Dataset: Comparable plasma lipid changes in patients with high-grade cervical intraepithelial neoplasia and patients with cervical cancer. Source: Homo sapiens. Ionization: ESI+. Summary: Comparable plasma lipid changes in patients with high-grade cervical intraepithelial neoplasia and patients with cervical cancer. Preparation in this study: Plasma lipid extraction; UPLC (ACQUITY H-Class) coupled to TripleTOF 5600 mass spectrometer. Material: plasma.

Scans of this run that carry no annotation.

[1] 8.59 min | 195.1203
other peaks, up to 25%	68.0534 89.0580 89.0633 133.0804 163.0729 177.1130 177.1262
main peaks, over 25%	195.1166 195.1206

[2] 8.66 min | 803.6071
other peaks, up to 25%	744.5569 745.3397
main peaks, over 25%	745.5210 745.5364 745.5441 745.5557 745.5905 803.6054 803.6134

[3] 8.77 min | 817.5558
main peaks, over 25%	806.5320 806.5440 806.5561 806.5641 806.5721 806.5801 806.5922 807.5635 807.5716 807.5836 817.5436 817.5558

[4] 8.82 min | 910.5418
other peaks, up to 25%	807.5682 828.5493 850.5493 865.6309
main peaks, over 25%	910.5411 910.5496

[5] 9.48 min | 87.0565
other peaks, up to 25%	58.0681 59.0498 59.0574
main peaks, over 25%	87.0552

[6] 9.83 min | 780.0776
main peaks, over 25%	753.5983 753.6099 753.6254 775.5971 780.0696 780.0775

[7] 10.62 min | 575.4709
other peaks, up to 25%	59.0606 59.0649 59.0715 60.0649 60.0704
main peaks, over 25%	575.4654 575.4722 575.4789

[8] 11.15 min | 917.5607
other peaks, up to 25%	355.9208 832.5945 873.5406 873.5823 908.8510
main peaks, over 25%	917.5526 917.5611 917.5696

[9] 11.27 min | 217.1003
other peaks, up to 25%	69.0764 111.1136 111.1226 173.0790 175.9797
main peaks, over 25%	98.9778 158.0091 158.0197 217.1014

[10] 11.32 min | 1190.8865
other peaks, up to 25%	808.5582 809.5629 809.5991
main peaks, over 25%	786.5848 786.5967 786.6046 808.5783 1190.8831

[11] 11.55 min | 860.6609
other peaks, up to 25%	802.6139
main peaks, over 25%	860.6505 860.6629

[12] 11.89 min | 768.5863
other peaks, up to 25%	104.0535 346.3260
main peaks, over 25%	745.6006 768.5835 768.5913

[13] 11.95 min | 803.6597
other peaks, up to 25%	745.5588 745.6398
main peaks, over 25%	745.5665 745.5935 745.6166 803.6525 803.6646

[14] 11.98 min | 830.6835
other peaks, up to 25%	184.0639 184.0754 746.6046 772.6121
main peaks, over 25%	830.6719 830.6800 830.6922

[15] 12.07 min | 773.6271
other peaks, up to 25%	97.0751 184.0755 768.5526
main peaks, over 25%	773.6177 773.6295 773.6373

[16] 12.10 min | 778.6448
main peaks, over 25%	637.5632 720.5645 720.5759 720.5835 720.5911 720.6063 778.6406 778.6524

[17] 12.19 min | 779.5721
other peaks, up to 25%	170.0955 638.5493 721.5787 721.6281
main peaks, over 25%	779.5727 779.5806

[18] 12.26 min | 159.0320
other peaks, up to 25%	54.9854 59.0517 114.0621 159.0335
main peaks, over 25%	98.9761 98.9789 159.0282

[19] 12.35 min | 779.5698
other peaks, up to 25%	158.1033 638.5532
main peaks, over 25%	779.5612 779.5692 779.5809

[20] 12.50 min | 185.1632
other peaks, up to 25%	58.0668 84.0791 100.1152 107.0817 126.0961
main peaks, over 25%	84.0856 185.1603 185.1660

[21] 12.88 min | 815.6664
other peaks, up to 25%	128.9567 785.2544 790.6045
main peaks, over 25%	815.6613 815.6774

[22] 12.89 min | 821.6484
other peaks, up to 25%	763.5789 763.5867 812.6541 812.7064
main peaks, over 25%	763.5945 763.6102 821.6365 821.6446 821.6567

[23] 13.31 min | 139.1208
other peaks, up to 25%	56.0571 65.0488 77.0449 79.0495 79.0596 82.9981 83.0818 97.0388 97.0722 97.0792 97.9834 97.9903 98.9859 110.0820 121.0405 121.0514 121.1027
main peaks, over 25%	97.0750 139.1196

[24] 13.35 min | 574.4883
other peaks, up to 25%	58.8901 59.0582 59.0680 60.0614 60.0756 205.0811 241.0695 316.0321 394.2190 405.2071 427.2946
main peaks, over 25%	279.1601 574.4828 574.4896

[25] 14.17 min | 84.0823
other peaks, up to 25%	84.0443 84.0521 84.0896
main peaks, over 25%	84.0780 84.0806 84.0831

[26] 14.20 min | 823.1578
other peaks, up to 25%	809.6182
main peaks, over 25%	809.6384 809.6544 809.6866 810.6437 823.1500

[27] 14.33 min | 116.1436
other peaks, up to 25%	72.0848 74.0996
main peaks, over 25%	116.1432

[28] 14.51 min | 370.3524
other peaks, up to 25%	59.0614 135.1126
main peaks, over 25%	370.3514 370.3568

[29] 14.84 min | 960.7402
other peaks, up to 25%	960.5381 960.6432 960.7833 960.8140 960.8227
main peaks, over 25%	960.6826 960.7045 960.7220 960.7308 960.7395 960.7526 960.7614 960.7745 960.8008 960.8315

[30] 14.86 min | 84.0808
other peaks, up to 25%	84.0451 84.0607
main peaks, over 25%	84.0814 84.0840

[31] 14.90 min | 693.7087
other peaks, up to 25%	59.0634 301.1365 675.6320
main peaks, over 25%	693.6988 693.7100

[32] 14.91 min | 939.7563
other peaks, up to 25%	578.5092 904.7577
main peaks, over 25%	939.7516 939.7603 939.7689

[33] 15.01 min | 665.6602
other peaks, up to 25%	630.5397
main peaks, over 25%	647.6341 647.6449 647.6521 647.6592 647.6700 665.6641

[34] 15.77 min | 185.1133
other peaks, up to 25%	84.0776 84.0802 126.0894 142.9364 142.9753 166.9622 167.9660
main peaks, over 25%	185.1137

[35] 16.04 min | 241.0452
other peaks, up to 25%	122.9725 163.9907 181.9765 182.9862
main peaks, over 25%	139.9975 140.0025 163.9980 181.0210 181.0267 182.9938 241.0452

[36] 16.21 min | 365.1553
other peaks, up to 25%	307.0618
main peaks, over 25%	365.1515 365.1596

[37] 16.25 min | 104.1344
other peaks, up to 25%	58.0732 59.0159 60.0439 61.0608 61.0873 62.0463 62.0563 62.0852 72.0777 72.0873 74.0936 87.1115
main peaks, over 25%	104.1341

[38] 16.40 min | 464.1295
main peaks, over 25%	74.0984 447.1017 447.1077 447.1137 447.1197 447.1256 464.1345

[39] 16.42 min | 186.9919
other peaks, up to 25%	88.0252 104.9910 104.9982 127.9527 127.9575 145.0918 169.9755
main peaks, over 25%	169.9626 169.9682 186.9892 186.9950

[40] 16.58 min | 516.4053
main peaks, over 25%	330.2177 458.2834 458.2924 458.3076 458.3136 516.4033 516.4097
